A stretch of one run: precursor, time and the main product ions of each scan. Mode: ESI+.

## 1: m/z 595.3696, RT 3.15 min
strong (> 20 %): [595.366]
weak (≤ 20 %): [161.083, 279.157, 287.013, 288.942, 297.193, 299.966, 327.045, 337.249, 338.991, 408.847, 410.938, 421.300, 423.994, 434.777, 439.030, 478.041, 487.144, 501.883, 518.130, 518.895, 524.084, 532.624, 536.981, 537.075, 549.001, 554.166, 579.096]

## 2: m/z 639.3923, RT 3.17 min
strong (> 20 %): [639.392]
weak (≤ 20 %): [173.124, 243.953, 272.204, 279.127, 330.898, 371.136, 399.000, 429.121, 431.868, 437.120, 456.057, 469.107, 473.038, 485.081, 516.985, 520.720, 530.985, 539.054, 545.531, 547.029, 594.941, 601.125, 615.302, 621.049, 622.013, 631.185, 636.335]

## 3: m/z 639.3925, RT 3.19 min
strong (> 20 %): [639.396]
weak (≤ 20 %): [101.069, 153.127, 164.930, 237.964, 254.924, 271.203, 274.957, 284.886, 296.997, 334.888, 412.285, 415.476, 461.166, 462.215, 465.891, 472.211, 500.591, 502.189, 511.173, 523.191, 530.929, 583.248, 607.272, 609.093, 610.969, 637.317, 637.382]

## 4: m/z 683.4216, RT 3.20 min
strong (> 20 %): [429.163, 683.416]
weak (≤ 20 %): [81.069, 171.136, 214.094, 228.118, 270.142, 297.124, 299.137, 300.146, 311.180, 348.192, 363.112, 383.113, 421.082, 430.174, 492.253, 515.814, 528.362, 535.235, 540.839, 559.229, 563.879, 572.806, 589.154, 619.160, 621.171, 681.398]

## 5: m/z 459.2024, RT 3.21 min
strong (> 20 %): [283.171]
weak (≤ 20 %): [105.070, 142.936, 220.257, 223.110, 231.166, 239.024, 239.105, 241.125, 255.136, 265.159, 268.150, 283.090, 284.171, 301.048, 355.935, 365.017, 374.847, 375.079, 385.979, 400.060, 410.863, 442.187, 443.267, 452.248, 456.246, 456.770, 459.205]

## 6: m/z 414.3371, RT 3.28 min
strong (> 20 %): [414.337]
weak (≤ 20 %): [127.109, 142.814, 142.941, 152.073, 171.000, 242.825, 257.090, 271.138, 294.940, 327.008, 332.949, 344.950, 348.861, 372.266, 375.000, 375.125, 377.313, 380.267, 391.074, 409.044, 411.065, 412.210]

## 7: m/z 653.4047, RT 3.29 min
strong (> 20 %): [653.407]
weak (≤ 20 %): [87.040, 109.045, 149.100, 225.112, 248.956, 297.101, 299.152, 339.367, 340.093, 364.083, 371.035, 429.078, 445.148, 457.765, 482.233, 492.755, 512.910, 513.203, 517.862, 526.967, 536.990, 543.182, 553.963, 567.909, 606.867, 621.241, 636.258]

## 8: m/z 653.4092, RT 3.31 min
strong (> 20 %): [653.411]
weak (≤ 20 %): [80.946, 135.008, 202.114, 232.025, 270.908, 270.951, 271.715, 307.111, 358.989, 401.796, 409.815, 411.186, 413.148, 430.934, 457.061, 486.852, 492.910, 530.601, 545.083, 562.690, 565.584, 566.916, 585.869, 618.357, 638.241, 650.109, 651.250]

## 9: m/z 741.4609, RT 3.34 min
strong (> 20 %): [271.205, 741.457]
weak (≤ 20 %): [120.081, 209.102, 226.155, 252.835, 253.199, 254.202, 272.204, 283.181, 298.820, 318.130, 328.781, 334.777, 336.125, 346.823, 368.874, 378.970, 397.758, 402.963, 442.154, 481.096, 543.735, 558.043, 638.991, 640.986, 644.024, 725.669]

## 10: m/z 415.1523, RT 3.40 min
strong (> 20 %): [142.939]
weak (≤ 20 %): [151.141, 166.075, 181.094, 194.125, 196.888, 209.113, 238.139, 250.839, 272.134, 273.220, 293.135, 315.995, 321.273, 331.193, 336.158, 336.239, 338.266, 340.282, 351.031, 353.083, 377.125, 382.963, 412.994, 413.091, 413.131, 413.304]

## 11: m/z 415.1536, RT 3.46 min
strong (> 20 %): [142.939]
weak (≤ 20 %): [80.947, 143.936, 158.081, 160.950, 189.168, 190.973, 194.117, 198.114, 201.173, 215.180, 227.184, 241.203, 256.215, 261.109, 273.151, 274.226, 288.095, 304.184, 312.278, 354.197, 357.051, 396.304, 411.762, 412.245, 413.268, 413.308, 415.149]

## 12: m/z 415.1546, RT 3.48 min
strong (> 20 %): [142.938, 415.155]
weak (≤ 20 %): [119.083, 144.937, 159.118, 160.948, 164.930, 172.098, 175.151, 178.101, 186.143, 211.149, 227.179, 244.208, 255.216, 256.215, 271.136, 278.207, 287.139, 294.246, 299.142, 299.172, 329.753, 346.144, 372.195, 399.328, 413.221, 413.266]

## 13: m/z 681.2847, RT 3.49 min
strong (> 20 %): [299.143, 300.137, 649.255]
weak (≤ 20 %): [111.074, 244.912, 265.142, 314.933, 316.966, 328.123, 396.973, 411.105, 423.334, 429.169, 441.332, 443.190, 495.226, 525.307, 529.219, 572.116, 600.822, 616.039, 626.212, 639.771, 648.242, 650.244, 656.155, 661.385, 679.274]

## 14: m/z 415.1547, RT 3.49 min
strong (> 20 %): [142.938, 144.935, 415.150]
weak (≤ 20 %): [81.068, 109.102, 121.103, 142.894, 148.123, 161.131, 170.064, 189.042, 227.183, 256.220, 275.117, 278.180, 287.137, 297.125, 299.142, 314.113, 319.052, 345.062, 368.095, 372.270, 379.251, 413.229, 413.318]

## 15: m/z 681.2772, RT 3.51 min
strong (> 20 %): [299.141, 300.143, 429.168, 430.171, 681.272]
weak (≤ 20 %): [112.018, 170.094, 182.081, 226.117, 232.885, 233.804, 256.983, 271.136, 273.074, 299.099, 300.216, 301.149, 322.860, 333.119, 347.132, 351.122, 383.165, 392.881, 401.045, 494.299, 632.245, 641.166, 650.285]

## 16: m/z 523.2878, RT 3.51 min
strong (> 20 %): [347.254, 521.311, 523.288]
weak (≤ 20 %): [153.127, 154.969, 161.082, 164.932, 199.070, 217.033, 219.060, 257.128, 282.947, 283.007, 283.207, 319.042, 329.244, 330.252, 345.179, 345.262, 379.197, 445.163, 464.771, 478.916, 483.037, 483.109, 484.905, 500.978, 521.242]

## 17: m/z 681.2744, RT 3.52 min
strong (> 20 %): [299.138, 429.166]
weak (≤ 20 %): [166.959, 197.111, 212.130, 225.098, 226.115, 246.101, 300.136, 310.906, 353.065, 367.178, 369.158, 399.146, 412.155, 430.173, 453.306, 467.158, 473.205, 501.206, 522.792, 545.294, 593.091, 622.043, 622.620, 650.214, 654.445, 681.277]

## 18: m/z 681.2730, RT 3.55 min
strong (> 20 %): [299.139, 429.170, 649.245]
weak (≤ 20 %): [201.065, 241.050, 242.131, 283.135, 300.104, 300.143, 301.147, 302.156, 359.145, 361.099, 371.105, 399.114, 423.021, 460.828, 472.158, 478.046, 521.222, 521.858, 530.210, 599.238, 631.204, 641.120, 649.283, 650.272, 678.493]

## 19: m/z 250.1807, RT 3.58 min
strong (> 20 %): [218.061, 236.051]

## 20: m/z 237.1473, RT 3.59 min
strong (> 20 %): [237.147]
weak (≤ 20 %): [116.915, 181.087, 193.987, 213.047, 232.951]

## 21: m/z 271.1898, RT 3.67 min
strong (> 20 %): [271.189]
weak (≤ 20 %): [94.070, 95.081, 97.099, 105.066, 136.086, 154.046, 161.132, 203.167, 225.184, 229.216, 235.130, 237.146, 251.198, 253.199, 255.153, 256.259]

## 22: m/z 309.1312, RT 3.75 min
strong (> 20 %): [307.191, 309.131]
weak (≤ 20 %): [150.041, 171.117, 245.119, 246.124, 250.067, 251.169, 268.917, 289.139]

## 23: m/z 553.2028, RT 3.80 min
strong (> 20 %): [377.170, 553.200]
weak (≤ 20 %): [133.048, 187.148, 191.131, 221.188, 222.012, 235.042, 276.768, 324.969, 333.168, 336.970, 344.176, 349.181, 360.802, 378.174, 441.189, 449.105, 461.180, 464.184, 473.196, 487.177, 494.284, 495.276, 506.894, 520.594, 551.027]

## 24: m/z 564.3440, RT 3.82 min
strong (> 20 %): [564.347]
weak (≤ 20 %): [83.019, 95.084, 173.090, 178.111, 180.110, 240.943, 263.091, 276.980, 287.205, 312.168, 324.816, 337.021, 356.792, 365.045, 387.107, 394.867, 452.237, 494.285, 509.049, 520.802, 521.255, 538.196, 542.804, 551.635, 555.827, 561.839, 562.305]

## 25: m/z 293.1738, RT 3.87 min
strong (> 20 %): [293.174]
weak (≤ 20 %): [149.132, 160.062, 167.085, 192.031, 271.760, 275.167, 291.116, 291.192, 291.230]

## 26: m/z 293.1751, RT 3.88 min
strong (> 20 %): [293.172]
weak (≤ 20 %): [86.964, 135.115, 143.012, 155.001, 160.062, 175.902, 195.913, 201.092, 207.027, 219.064, 221.120, 232.057, 249.095, 251.102, 261.042, 277.866, 291.192]

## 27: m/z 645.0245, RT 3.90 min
strong (> 20 %): [128.011, 200.115, 288.904, 298.108, 299.135, 300.147, 304.120, 325.121, 329.183, 405.148, 419.975, 444.186, 445.114, 470.854, 481.058, 512.222, 522.964, 533.945, 544.978, 561.224, 575.857, 579.861, 585.140, 587.212, 603.094, 607.212, 629.200, 645.022]

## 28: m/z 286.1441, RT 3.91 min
strong (> 20 %): [201.054, 286.146]
weak (≤ 20 %): [108.093, 135.048, 135.082, 136.042, 144.053, 147.117, 202.055, 209.928, 221.192, 250.949, 267.196, 279.024]

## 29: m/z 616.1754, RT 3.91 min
strong (> 20 %): [616.177]
weak (≤ 20 %): [180.097, 188.010, 239.088, 274.929, 284.300, 289.944, 312.015, 396.877, 403.191, 412.878, 413.974, 415.970, 460.188, 477.994, 481.216, 493.049, 498.151, 517.221, 528.066, 540.005, 544.823, 557.167, 558.019, 558.167, 573.247, 586.341, 600.257]

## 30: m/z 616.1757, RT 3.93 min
strong (> 20 %): [616.178]
weak (≤ 20 %): [89.062, 185.945, 207.984, 227.931, 248.931, 269.935, 274.929, 311.952, 349.975, 391.974, 393.963, 413.979, 465.130, 483.013, 498.155, 499.152, 518.977, 540.014, 540.850, 557.160, 557.250, 558.171, 586.357, 595.270, 600.270, 614.177, 614.385]

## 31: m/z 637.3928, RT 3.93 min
strong (> 20 %): [637.401]
weak (≤ 20 %): [89.058, 133.085, 233.134, 308.866, 325.122, 366.827, 371.149, 371.185, 391.000, 393.047, 396.939, 423.329, 433.744, 456.775, 467.025, 519.313, 524.907, 531.085, 533.162, 533.242, 535.061, 555.368, 576.187, 603.318, 617.375, 634.388, 635.398]

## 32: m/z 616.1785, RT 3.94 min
strong (> 20 %): [616.177]
weak (≤ 20 %): [195.966, 219.161, 227.927, 228.912, 229.997, 269.123, 269.934, 299.135, 309.949, 329.961, 353.977, 415.967, 455.080, 465.188, 497.153, 498.146, 499.153, 500.174, 540.006, 543.017, 557.159, 558.020, 558.155, 559.168, 588.157, 604.890, 614.181]

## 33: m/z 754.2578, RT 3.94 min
strong (> 20 %): [299.143, 300.143, 451.120, 584.264]
weak (≤ 20 %): [174.951, 213.072, 255.116, 271.146, 286.127, 287.136, 358.908, 439.121, 450.111, 453.115, 489.755, 540.010, 580.228, 585.278, 586.281, 588.322, 594.670, 607.094, 614.975, 637.922, 640.248, 663.170, 737.258, 751.488]

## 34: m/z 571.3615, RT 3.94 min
strong (> 20 %): [571.354]
weak (≤ 20 %): [101.059, 147.064, 151.097, 197.122, 255.113, 292.130, 307.214, 329.230, 339.111, 357.225, 362.228, 372.015, 375.037, 425.219, 430.140, 450.770, 466.099, 488.894, 491.037, 499.239, 508.293, 515.083, 541.811, 550.300, 551.347, 569.191, 569.239]

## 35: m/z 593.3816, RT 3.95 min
strong (> 20 %): [89.059, 103.073, 133.091, 145.086, 191.131, 220.164, 227.177, 263.184, 276.173, 325.278, 342.882, 342.964, 353.936, 424.809, 427.412, 428.107, 437.169, 452.175, 476.924, 509.074, 521.963, 541.344, 549.349, 552.973, 553.263, 555.273, 590.332, 590.374]

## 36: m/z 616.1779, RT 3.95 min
strong (> 20 %): [616.179]
weak (≤ 20 %): [134.085, 147.105, 204.975, 208.966, 227.930, 244.921, 245.939, 247.942, 269.931, 309.959, 331.958, 349.147, 356.061, 367.826, 413.968, 455.988, 464.967, 498.150, 499.149, 512.983, 540.009, 557.165, 558.158, 564.359, 582.264, 606.397, 614.185]

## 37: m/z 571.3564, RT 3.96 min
strong (> 20 %): [571.359]
weak (≤ 20 %): [103.074, 158.086, 164.919, 165.113, 233.165, 235.133, 239.013, 253.096, 256.973, 289.174, 307.191, 311.881, 339.067, 341.132, 351.174, 360.113, 387.813, 391.384, 396.128, 421.021, 451.927, 460.163, 471.122, 490.997, 511.168, 568.346, 569.197]

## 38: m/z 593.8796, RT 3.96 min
strong (> 20 %): [85.065, 103.073, 133.086, 147.102, 161.121, 191.131, 217.073, 235.150, 282.169, 297.130, 317.160, 325.232, 358.847, 399.793, 400.329, 435.902, 438.940, 445.156, 500.603, 527.648, 529.063, 529.252, 533.056, 549.035, 577.133, 582.108, 590.862, 591.360]

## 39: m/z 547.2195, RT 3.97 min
strong (> 20 %): [133.088, 211.156, 257.092, 279.111, 402.172, 511.206, 512.183, 529.213, 530.198, 547.214]
weak (≤ 20 %): [89.056, 147.109, 161.126, 189.125, 225.182, 247.109, 289.185, 316.108, 341.110, 360.182, 433.116, 449.114, 457.191, 467.207, 496.172, 508.273, 508.311, 532.198]

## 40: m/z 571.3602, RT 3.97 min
strong (> 20 %): [571.358]
weak (≤ 20 %): [89.058, 147.096, 161.094, 164.920, 253.161, 279.063, 279.200, 284.936, 285.238, 309.196, 366.910, 398.956, 413.171, 442.079, 443.937, 469.723, 470.995, 486.794, 488.271, 501.260, 515.195, 517.139, 520.309, 533.240, 562.329, 569.215, 569.262]

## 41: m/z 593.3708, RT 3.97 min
strong (> 20 %): [593.378]
weak (≤ 20 %): [101.058, 143.113, 147.111, 205.147, 218.915, 253.062, 256.866, 279.115, 300.891, 301.118, 343.145, 355.240, 432.932, 433.909, 439.175, 460.956, 467.015, 478.919, 536.971, 545.231, 548.303, 557.089, 573.113, 583.371, 585.690, 591.024, 591.415]

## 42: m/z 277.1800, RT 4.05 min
strong (> 20 %): [147.081, 169.049, 192.950, 194.868]

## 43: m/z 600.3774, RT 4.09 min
strong (> 20 %): [600.374]
weak (≤ 20 %): [118.081, 131.102, 145.103, 147.105, 211.087, 233.170, 235.158, 263.184, 264.263, 266.934, 282.170, 326.172, 353.171, 362.844, 368.334, 385.323, 415.298, 438.078, 443.511, 481.183, 524.825, 527.000, 543.343, 545.348, 561.005, 596.844, 598.586]

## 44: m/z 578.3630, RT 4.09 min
strong (> 20 %): [578.359]
weak (≤ 20 %): [89.058, 103.041, 103.073, 109.071, 133.087, 138.907, 159.121, 161.101, 162.083, 195.938, 203.801, 245.177, 353.238, 363.201, 376.892, 383.974, 399.048, 430.274, 446.943, 472.933, 476.884, 481.341, 512.133, 514.149, 533.328, 541.305, 547.014]

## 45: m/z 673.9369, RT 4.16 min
strong (> 20 %): [103.076, 115.112, 133.088, 147.103, 151.010, 202.120, 208.104, 238.887, 336.741, 382.650, 385.132, 385.979, 393.034, 415.057, 495.231, 503.704, 504.856, 540.277, 551.149, 616.192, 616.940, 629.237, 629.398, 652.417, 655.256, 671.424, 672.016, 672.147]

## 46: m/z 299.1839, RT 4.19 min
strong (> 20 %): [299.182]
weak (≤ 20 %): [81.066, 131.085, 173.140, 181.161, 188.917, 206.185, 234.979, 237.180, 245.232, 246.152, 251.253, 253.179, 263.200]

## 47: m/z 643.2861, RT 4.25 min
strong (> 20 %): [339.292, 385.274, 401.275, 641.252, 643.285]
weak (≤ 20 %): [176.993, 185.130, 195.120, 203.049, 203.164, 214.171, 220.027, 242.105, 252.856, 286.988, 301.018, 337.279, 340.286, 402.267, 447.356, 463.226, 508.139, 519.820, 524.091, 525.252, 582.215, 587.976, 597.373]

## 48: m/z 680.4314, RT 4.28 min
strong (> 20 %): [680.435]
weak (≤ 20 %): [98.985, 103.078, 117.093, 133.086, 134.091, 148.103, 149.116, 190.153, 200.119, 201.114, 210.970, 219.160, 260.028, 287.136, 296.962, 349.165, 366.150, 381.220, 507.260, 511.298, 529.216, 551.252, 557.210, 615.377, 636.232, 660.878, 671.538]

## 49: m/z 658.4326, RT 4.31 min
strong (> 20 %): [103.072, 133.088, 136.122, 154.111, 183.103, 207.109, 213.107, 225.945, 230.150, 325.223, 402.773, 415.053, 432.040, 440.916, 453.303, 465.259, 466.885, 469.153, 475.280, 479.320, 502.868, 518.169, 527.131, 557.065, 613.177, 640.321, 644.869, 655.940]

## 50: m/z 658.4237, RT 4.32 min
strong (> 20 %): [658.420]
weak (≤ 20 %): [103.076, 145.124, 147.104, 176.140, 205.144, 216.990, 285.170, 299.149, 309.995, 385.991, 419.039, 431.114, 450.403, 456.262, 459.921, 481.995, 497.183, 528.922, 545.129, 589.373, 597.922, 611.253, 615.163, 616.173, 628.440, 639.387, 656.723]

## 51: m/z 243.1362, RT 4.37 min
strong (> 20 %): [243.139]
weak (≤ 20 %): [95.076, 130.989, 176.066, 202.948, 207.143, 226.182, 241.193]

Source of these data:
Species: Homo sapiens
Acquired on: maXis
Dataset: DrugMetabolism
